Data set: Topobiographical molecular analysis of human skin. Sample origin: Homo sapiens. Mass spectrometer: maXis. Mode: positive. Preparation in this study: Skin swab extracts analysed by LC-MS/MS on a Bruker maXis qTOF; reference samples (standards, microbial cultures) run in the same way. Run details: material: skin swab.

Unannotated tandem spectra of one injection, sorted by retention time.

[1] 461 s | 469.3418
109.1027 20
133.0850 49
157.0841 15
213.1119 24
218.2112 14
239.1472 18
239.2381 22
240.1526 13
299.2975 16
449.3842 100
450.3848 98
451.3925 30
453.3344 32
466.4182 22

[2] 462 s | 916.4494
105.0343 21
177.0902 100
201.1110 19
321.9227 39
377.1953 39
413.9338 19
433.9494 29
453.9489 24
543.9522 19
565.9636 22
577.3141 19
657.9825 22
677.9771 77
789.9877 51

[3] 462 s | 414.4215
107.0723 43
159.1169 19
173.0952 22
187.0247 23
191.1081 34
393.3118 21
393.3542 19
394.3070 31
396.4186 100
397.4225 17
399.3071 17
411.3562 46
412.3262 21
412.3637 54

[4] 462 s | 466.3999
133.0847 15
134.0896 4
177.1131 13
239.1479 29
240.1536 5
299.2953 9
300.3018 4
343.3190 5
384.3224 4
449.3815 100
450.3870 24
451.3839 9
463.3553 3
466.4054 9

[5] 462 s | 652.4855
97.0991 5
109.0653 4
119.0857 5
133.1006 4
177.1130 6
263.2031 4
309.2769 100
310.2801 26
337.1034 39
338.1126 8
617.4559 4
635.4698 30
636.4857 9
638.4565 5

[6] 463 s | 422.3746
133.0855 22
177.1104 11
195.1214 53
196.1285 6
203.1412 5
211.2397 5
275.2768 6
299.2907 6
339.2911 7
340.2888 10
404.3229 4
405.3564 100
406.3585 28
408.3623 4

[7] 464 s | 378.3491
97.0981 6
107.0705 5
131.0852 5
133.0850 23
151.0958 100
152.1007 11
170.9938 5
211.2449 8
255.2630 5
299.2935 9
337.1040 10
339.1844 7
361.3281 95
362.3325 21

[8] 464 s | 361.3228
105.0325 35
107.0687 4
133.0834 9
151.0952 16
163.0751 100
164.0782 13
339.2197 6
341.3139 4

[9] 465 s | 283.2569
107.0841 25
109.1011 24
121.1004 37
135.1158 54
139.1113 34
149.1318 40
153.1264 41
163.1474 39
177.1629 28
191.1766 30
195.1728 29
247.2405 100
248.2445 25
265.2524 74

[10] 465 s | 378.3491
105.0702 10
107.0687 11
125.0556 11
133.0853 23
141.1619 10
151.0959 100
152.0988 14
179.1043 9
189.0057 12
337.1653 11
339.1760 18
357.1915 30
361.3279 68
362.3325 30

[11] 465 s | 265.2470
95.0850 23
107.0828 19
111.1162 17
121.0999 36
123.1150 16
125.0935 30
135.1162 50
149.1315 28
151.1439 20
163.1499 18
177.1623 21
191.1790 22
247.2398 100
248.2429 26

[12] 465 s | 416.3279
97.0649 32
125.0589 82
143.0695 100
144.0717 16
165.1660 12
239.2358 57
240.2386 12
339.2859 13
381.2994 45
382.2991 17
396.4180 28
399.3092 50
400.3104 30
414.4274 22

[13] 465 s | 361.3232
98.0998 3
105.0336 33
106.0365 4
107.0687 3
151.0964 9
163.0743 100
164.0771 13
339.2168 8
341.3000 3
357.2175 3

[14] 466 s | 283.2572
109.1002 21
111.0804 21
121.1003 26
125.0951 22
135.1160 40
139.1108 24
149.1314 47
153.1262 37
163.1476 32
167.1416 21
177.1631 25
181.1581 23
247.2412 100
265.2507 63

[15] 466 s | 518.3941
125.0933 8
227.1251 48
228.1318 11
243.1223 11
245.1371 94
246.1408 11
309.2785 29
310.2802 9
313.2706 95
314.2777 14
481.3473 8
483.3661 100
484.3653 25
503.3863 14

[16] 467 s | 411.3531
145.0975 44
149.0577 35
160.0929 34
197.1314 38
205.1525 35
225.1615 55
227.1962 100
256.2216 35
279.0992 34
393.3507 60
394.3431 34
395.3690 64
396.4225 81
409.3148 42

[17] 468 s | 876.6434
133.0850 38
177.1146 38
195.1177 19
301.0911 19
313.3063 22
353.2196 24
471.8116 19
523.3677 19
551.4581 20
697.6108 32
859.6299 100
860.6337 66
873.5129 23
873.6110 21

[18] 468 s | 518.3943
97.0987 18
125.0982 11
171.1010 14
227.1267 100
228.1309 12
243.1227 16
245.1380 97
246.1436 19
313.2720 96
314.2729 25
481.3482 11
482.3556 17
483.3675 54
484.3676 23

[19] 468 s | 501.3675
107.0844 5
171.1008 10
189.1114 9
227.1277 80
228.1326 7
243.1221 6
245.1376 94
246.1414 21
313.2723 100
314.2743 16
315.2802 5
481.3536 9
483.3658 51
484.3746 14

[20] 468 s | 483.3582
95.0869 33
141.1096 34
171.1022 33
189.1124 60
189.1596 22
195.1038 21
227.1258 39
239.2311 35
337.1671 25
436.8271 26
449.7910 23
463.3681 23
467.3713 29
481.3487 100

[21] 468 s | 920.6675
250.9106 17
319.9346 26
321.9307 30
413.9345 19
451.9445 21
453.9456 19
454.9350 17
543.9548 32
545.9542 25
563.9678 18
565.9637 37
677.9743 100
789.9902 99
790.9940 29

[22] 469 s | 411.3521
97.0904 43
105.0703 55
107.0813 69
109.0985 72
157.1012 74
163.1512 55
257.2633 50
265.2520 64
279.2387 48
283.1393 50
391.3260 71
393.3482 43
395.3705 100
396.4187 79

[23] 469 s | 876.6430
117.0937 28
133.0875 89
134.0887 46
177.1159 39
265.1633 33
357.3438 27
485.3027 33
523.3604 46
697.6158 30
837.5344 28
859.6356 100
860.6392 79
861.6376 29
874.5658 37

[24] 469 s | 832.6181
133.0863 42
177.0865 36
265.1637 30
283.1703 27
337.0987 27
351.2270 24
353.2151 26
365.1339 24
487.2713 27
521.3467 81
522.3443 23
523.3735 32
815.6063 100
816.6152 63

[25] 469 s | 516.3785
107.0861 5
125.0952 10
227.1263 63
228.1320 8
243.1230 13
245.1372 46
246.1412 6
313.2721 45
314.2759 10
481.3503 32
482.3552 8
483.3666 100
484.3691 35
485.3710 8

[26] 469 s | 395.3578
119.0835 82
127.0714 49
133.1009 80
147.1173 73
157.1057 51
159.1161 78
176.0562 61
227.1827 69
241.1903 51
281.2522 49
288.2824 57
311.2749 49
329.3170 82
393.2965 100

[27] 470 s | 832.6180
133.0859 36
155.1780 20
177.1115 35
227.1291 25
313.2759 23
313.3108 22
328.3136 23
329.3250 27
483.3646 22
484.3631 33
523.3580 44
557.3021 22
815.6080 100
816.6135 65

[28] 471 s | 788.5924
97.1001 13
133.0865 29
175.0920 10
184.0773 10
199.1485 11
221.1331 13
265.1696 13
269.2823 10
313.3096 18
365.1361 22
366.1416 11
771.5821 100
772.5824 44
773.5811 9

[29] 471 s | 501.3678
163.1080 4
171.1023 5
227.1266 44
228.1286 7
229.1319 4
239.2310 5
245.1356 40
313.2728 27
314.2763 6
315.2830 6
405.3495 6
483.3660 100
484.3681 24
485.3742 7

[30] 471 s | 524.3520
91.0592 48
109.1006 41
119.0824 52
158.9930 42
227.1251 43
245.1380 52
287.1748 39
339.2883 100
482.9712 42
507.4223 46
509.2961 42
509.3780 78
521.3409 57
522.3394 84

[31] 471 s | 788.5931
133.0856 23
177.1103 10
221.1381 20
265.1649 13
309.1906 10
313.3079 13
353.2172 18
357.3359 14
365.1322 22
401.3606 9
548.3326 10
771.5790 100
772.5864 49
773.5846 18

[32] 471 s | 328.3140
109.1012 55
114.9692 27
149.0577 27
177.1605 30
199.0698 27
199.1736 27
205.1943 30
240.2295 62
267.2646 34
285.2744 68
293.2882 40
310.3085 100
311.3113 70
313.2669 36

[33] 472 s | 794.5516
125.0957 24
176.1089 27
184.0773 33
271.1712 25
366.1423 24
369.3663 24
523.3500 31
773.5827 37
790.6143 94
791.5053 25
791.6248 100
792.3599 35
792.5101 37
792.5713 35

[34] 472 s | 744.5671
133.0852 39
221.1386 17
231.1948 24
313.3036 18
314.3120 29
337.1102 21
353.2154 22
503.3003 21
507.4310 17
640.4991 16
727.5576 100
728.5627 65
729.5634 27
730.5801 15

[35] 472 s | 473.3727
125.0940 8
143.1062 9
177.1122 8
199.1336 10
217.1425 56
239.2368 22
257.2408 9
313.2730 95
314.2755 10
419.2310 9
431.3383 9
455.3705 100
456.3762 29
471.3555 10

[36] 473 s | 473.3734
95.0830 3
143.1060 3
199.1325 4
217.1416 26
239.2354 6
240.2360 7
313.2733 30
314.2715 7
331.2841 3
455.3718 100
456.3751 26
457.3810 5

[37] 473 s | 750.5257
95.0481 13
149.0893 13
173.1491 13
231.2008 17
241.1949 14
270.2095 16
327.7634 14
365.1316 24
729.5603 16
730.5503 16
743.0682 15
746.5841 100
747.4950 13
747.5917 72

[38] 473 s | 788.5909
109.0652 20
133.0867 12
184.0755 15
239.1460 12
271.2105 11
305.1561 12
311.2257 12
379.1781 12
449.3201 100
450.3249 32
487.3501 13
535.4770 13
771.5009 12
772.6061 14

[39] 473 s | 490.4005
145.0891 5
169.1916 5
185.1261 7
215.1294 5
217.1426 14
218.1503 8
239.2379 8
313.2714 32
331.2792 9
453.3499 5
455.3709 100
456.3748 54
457.3797 14
458.3613 5

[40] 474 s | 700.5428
133.0853 15
177.1119 16
221.1356 11
225.2552 4
283.1775 4
309.1926 8
313.3099 16
353.2150 6
357.3361 9
441.2726 5
459.2756 10
683.5308 100
684.5357 47
685.5355 12

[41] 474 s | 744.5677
133.0858 21
177.1097 36
185.0964 10
191.1088 11
249.1675 10
309.1869 13
313.3120 11
353.2198 10
366.1334 12
441.2637 10
727.5557 100
728.5541 50
729.5623 11
741.5297 11

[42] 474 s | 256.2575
95.0830 41
105.0316 39
106.0365 38
124.1170 45
145.1203 38
163.0740 100
163.1424 38
164.0795 41
168.0016 36
197.0470 34
200.0192 36
203.1383 36
237.2222 45
238.2523 75

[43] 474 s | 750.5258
173.1543 83
199.1316 69
234.1456 64
270.2162 64
273.1952 62
299.2373 69
302.7196 81
323.2118 69
337.1129 98
345.1947 62
421.3484 76
746.5859 100
747.5822 81
748.5592 74

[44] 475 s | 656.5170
107.0831 4
133.0857 17
177.1115 13
221.1389 10
265.1621 14
266.1608 4
283.1758 5
313.3096 6
357.3299 9
415.2534 14
621.4808 4
639.5023 100
640.5080 39
641.5095 21

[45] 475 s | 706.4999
180.1234 8
205.1153 9
227.1233 12
365.1352 100
366.1380 13
373.0821 9
542.4410 8
623.4609 9
624.4542 10
685.5381 8
702.5558 20
703.4993 9
703.5666 21
704.4970 8

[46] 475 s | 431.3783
95.0856 18
105.0673 13
111.1144 12
121.1000 13
123.1170 14
215.1778 12
243.2124 11
269.2235 12
395.3678 28
396.3669 15
413.3773 100
414.3795 36
415.3596 10
429.3575 10

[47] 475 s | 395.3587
105.0705 45
107.0843 41
119.0850 58
145.1017 100
148.1150 41
159.1150 55
177.1658 42
201.1665 63
213.1646 61
215.1797 88
216.1805 66
229.1948 44
241.1916 45
393.3027 58

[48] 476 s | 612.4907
133.0859 11
177.1116 16
221.1369 6
269.2845 7
295.1900 3
309.1865 6
313.3096 7
353.2156 4
357.3357 7
371.2260 12
372.2316 6
595.4764 100
596.4795 40
597.4837 8

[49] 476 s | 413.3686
105.0682 13
131.0862 12
187.1443 15
201.1623 11
255.2104 10
257.2232 12
261.2583 10
297.2590 12
347.1915 24
395.3647 16
396.3714 11
411.3116 16
411.3617 100
413.3748 49

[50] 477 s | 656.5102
103.0523 9
119.0846 9
177.1100 9
221.1408 14
258.1474 8
311.2561 13
357.3321 13
415.2536 11
419.3290 8
453.3614 10
621.5267 11
639.4980 100
640.5023 21
641.4991 15

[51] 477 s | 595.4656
125.1313 31
133.0853 81
139.1461 19
177.1116 100
221.1357 71
242.0141 20
243.1722 25
265.1628 24
313.3069 27
328.1991 25
357.3340 54
371.2260 53
464.3944 21
579.4600 23

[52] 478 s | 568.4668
133.0852 12
177.1112 9
221.1382 5
313.3091 9
327.2003 19
357.3349 8
551.4509 100
552.4536 29
553.4550 5

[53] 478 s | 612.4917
133.0845 20
177.1104 11
221.1382 7
223.1552 3
265.1648 5
269.2853 4
313.3093 8
357.3344 6
371.2267 11
372.2283 3
551.4508 5
595.4776 100
596.4812 21
597.4842 8

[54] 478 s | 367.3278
105.0695 6
107.0846 8
117.0671 6
119.0857 8
131.0856 9
133.0984 19
145.1011 19
147.1146 9
159.1166 17
173.1304 13
199.1486 7
213.1632 10
247.2400 11
365.1346 100

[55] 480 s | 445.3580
93.0698 6
131.0874 6
143.0824 12
149.1314 6
173.0983 6
237.1627 5
273.1843 9
287.2004 7
409.3437 7
413.3452 14
427.3579 20
428.3598 15
429.3709 8
445.3644 100

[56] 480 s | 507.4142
133.0853 96
141.1614 17
177.1124 34
195.1196 18
221.1414 34
222.1406 18
225.2568 20
270.2881 18
283.1746 100
284.1772 30
313.3084 60
357.3352 27
463.4052 34
491.3696 26

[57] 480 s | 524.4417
133.0856 8
177.1116 10
221.1376 3
283.1745 16
284.1778 4
313.3087 7
357.3357 4
507.4249 100
508.4278 30
509.4310 5

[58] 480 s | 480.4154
133.0855 11
177.1119 4
239.1478 30
313.3088 7
357.3347 4
463.3983 100
464.4015 28
465.4040 7

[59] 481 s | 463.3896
111.1157 10
117.0894 14
133.0853 100
141.1606 6
151.0966 16
177.1097 20
195.1198 12
225.2582 12
239.1490 87
309.6984 6
313.3128 21
314.3094 7
375.3432 8
461.3447 11

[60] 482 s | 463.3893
127.1462 14
133.0851 85
151.0947 21
155.1727 12
177.1106 59
195.1250 20
225.2553 19
239.1471 100
240.1549 27
313.3069 23
357.3350 16
375.3429 12
445.3701 14
461.3285 17

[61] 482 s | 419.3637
97.1001 10
121.1018 9
127.1502 30
133.0854 76
134.0892 11
141.1606 12
151.0961 12
155.1765 10
177.1114 28
195.1216 100
196.1258 17
269.2807 14
375.3447 8
417.2603 8

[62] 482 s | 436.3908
133.0856 8
177.1122 7
195.1227 33
419.3727 100
420.3750 22
421.3776 4

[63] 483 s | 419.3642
97.0996 10
107.0695 7
133.0856 59
151.0966 7
155.1803 7
169.1911 8
171.1300 6
177.1119 28
178.1144 8
195.1218 100
196.1253 11
225.2540 6
313.3082 10
400.3604 6

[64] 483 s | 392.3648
133.0852 24
151.0961 100
152.0993 7
225.2561 3
313.3092 6
375.3454 82
376.3480 23

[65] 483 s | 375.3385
98.1018 5
113.1318 4
116.9711 5
125.1313 5
127.1463 10
128.1473 5
133.0857 19
151.0964 100
152.0989 11
163.9674 5
169.1959 6
225.1614 5
340.2258 5
373.3664 5

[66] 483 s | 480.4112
123.1178 4
133.0845 6
177.1108 8
181.0880 5
211.1308 5
239.1481 22
313.3093 6
357.3328 6
357.3680 5
363.2553 5
445.3786 6
463.3974 100
464.4032 33
477.3790 6

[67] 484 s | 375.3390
97.1021 10
113.1305 7
127.1475 7
133.0865 35
135.0898 6
151.0969 100
152.0997 14
153.0997 7
170.1914 6
175.9877 5
225.2638 8
226.2577 7
264.0585 5
313.3057 6

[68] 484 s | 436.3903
133.0851 22
134.0864 3
141.1623 5
151.0960 9
177.1117 13
195.1218 32
196.1244 5
225.2555 5
239.1449 4
310.2271 4
313.3047 3
419.3723 100
420.3745 36
421.3842 4

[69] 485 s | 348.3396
106.0631 6
107.0698 100
108.0763 12
111.1142 6
119.0857 7
127.1477 7
141.1609 7
155.1760 6
225.2582 16
243.2125 5
269.2863 12
331.3192 82
332.3223 21
333.3283 10

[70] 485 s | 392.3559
95.0844 9
141.0702 9
151.0953 100
157.0976 19
159.1166 9
199.1457 9
236.9892 14
309.2509 14
340.7212 9
347.3123 11
353.2978 18
375.3466 45
376.3540 13
383.3622 12

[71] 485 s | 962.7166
115.1112 68
128.0631 66
137.0960 68
143.1107 61
173.1526 100
176.9675 71
231.1927 90
389.2836 66
447.3319 61
459.3211 76
477.3079 63
537.3760 90
959.6700 63
960.6126 71

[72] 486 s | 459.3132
151.1429 53
165.1278 60
196.1187 53
215.1718 53
281.2156 56
283.2417 58
325.3098 58
409.3403 72
423.3358 77
423.3734 58
427.3525 56
429.1899 72
429.2764 65
457.3586 100

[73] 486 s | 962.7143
125.1002 62
135.0813 77
151.0402 62
173.1496 74
191.1060 62
199.1485 64
249.2021 67
289.2387 90
290.2371 62
296.1110 69
321.2453 62
328.1848 62
337.0976 100
945.7067 79

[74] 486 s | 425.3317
105.0691 75
119.0900 49
135.1152 49
145.1028 68
149.1298 49
187.0953 38
189.1623 69
219.2117 38
227.1737 65
235.0165 40
281.2289 41
327.2383 43
408.3534 57
423.3657 100

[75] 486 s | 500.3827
121.0991 15
191.1029 13
193.1204 19
209.1149 62
227.1265 33
406.3580 12
459.3217 100
460.3244 23
465.3570 45
466.3575 20
467.3697 30
483.3654 91
484.3755 33
500.3790 22

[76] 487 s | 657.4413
125.0942 13
213.1117 26
227.1263 35
313.2756 11
383.2056 52
384.2039 25
401.2144 100
402.2178 17
469.3499 38
470.3536 19
483.3643 33
639.4446 60
640.4427 23
641.4431 10

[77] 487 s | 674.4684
111.0771 14
125.0957 17
213.1120 58
227.1269 48
228.1305 12
383.2039 100
384.2099 24
401.2173 81
402.2190 21
469.3519 54
483.3679 30
639.4433 78
640.4533 19
657.4506 13

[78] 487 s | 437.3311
95.0877 61
109.1026 98
119.0847 98
121.1031 100
149.0934 73
172.0901 70
189.1602 59
191.1781 70
195.1229 68
208.1304 64
301.2236 64
363.2667 66
421.3490 91
435.2057 80

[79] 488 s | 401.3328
93.0698 15
105.0710 17
117.0700 16
121.1002 15
135.1175 20
153.0874 16
157.0996 18
159.1147 16
175.1051 16
291.2664 100
292.2724 29
365.3261 39
383.3283 42
384.3412 23

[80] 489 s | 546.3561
221.0751 7
239.1422 13
309.2818 14
343.3097 10
449.3801 100
450.3817 28
451.3838 17
466.4078 46
467.3466 8
467.4126 13
468.3555 14
471.3652 12
543.4171 10
544.3938 10

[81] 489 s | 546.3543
95.0492 8
239.1488 11
253.1395 10
391.1921 10
449.3824 100
450.3872 38
466.4060 78
467.3474 10
467.4131 11
468.4169 10
471.3647 10
509.3825 15
511.3956 9
544.4302 9

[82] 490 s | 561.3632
107.0872 49
177.1209 45
215.1644 57
233.1670 47
314.2752 45
315.2830 53
320.0277 45
381.1164 45
411.3687 68
435.2866 51
523.3912 62
523.4365 45
558.4002 45
559.3700 100

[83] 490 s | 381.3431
105.0680 48
119.0849 32
133.1001 56
145.0993 87
147.1158 36
159.1156 100
161.1318 51
173.1324 30
187.1454 38
201.1617 38
227.1761 28
241.1933 30
255.2108 37
261.2579 33

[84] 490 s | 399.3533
105.0688 52
129.0716 27
143.0836 23
147.1174 21
156.1205 19
159.1139 21
221.2288 30
237.2253 23
255.2089 21
339.2973 29
381.3503 100
382.3554 21
396.3744 27
397.3449 24

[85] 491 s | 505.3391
147.0764 57
155.1780 48
165.1252 50
201.1342 50
205.1124 65
229.1469 50
249.2208 50
251.1170 52
287.1895 61
309.2790 100
313.2633 98
327.2813 65
407.3403 52
467.3666 50

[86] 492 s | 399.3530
107.0854 15
131.0825 14
145.0984 23
158.1067 13
161.1330 27
177.1248 23
185.1327 18
241.1954 16
255.2091 15
273.2166 14
339.3040 21
381.3506 100
382.3510 48
397.3442 21

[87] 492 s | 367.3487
325.2093 5
365.1345 100

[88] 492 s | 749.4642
117.0913 30
173.1524 100
227.1317 29
233.1725 33
269.7139 41
270.2248 30
289.2302 30
291.1937 38
291.2201 33
295.2220 37
298.7397 33
309.2088 30
648.4587 37
747.5204 36

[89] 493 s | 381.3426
105.0700 49
117.0693 26
125.1295 29
129.0687 20
131.0865 56
133.1002 76
145.1005 100
159.1161 41
173.1330 30
199.1480 25
201.1630 30
233.2245 25
255.2092 37
297.2577 20

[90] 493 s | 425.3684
109.1002 40
133.0997 66
149.1335 53
189.1632 46
191.1798 66
203.1797 50
205.1939 85
217.1946 90
243.2083 74
245.2249 64
341.1944 40
359.2061 43
407.3645 100
408.3731 56

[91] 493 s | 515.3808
119.0835 79
138.0965 82
156.1032 82
215.1285 82
227.1386 85
241.1148 79
297.2148 82
337.1122 82
347.3293 88
479.3688 94
495.4110 85
513.2804 97
513.3555 100
513.4998 85
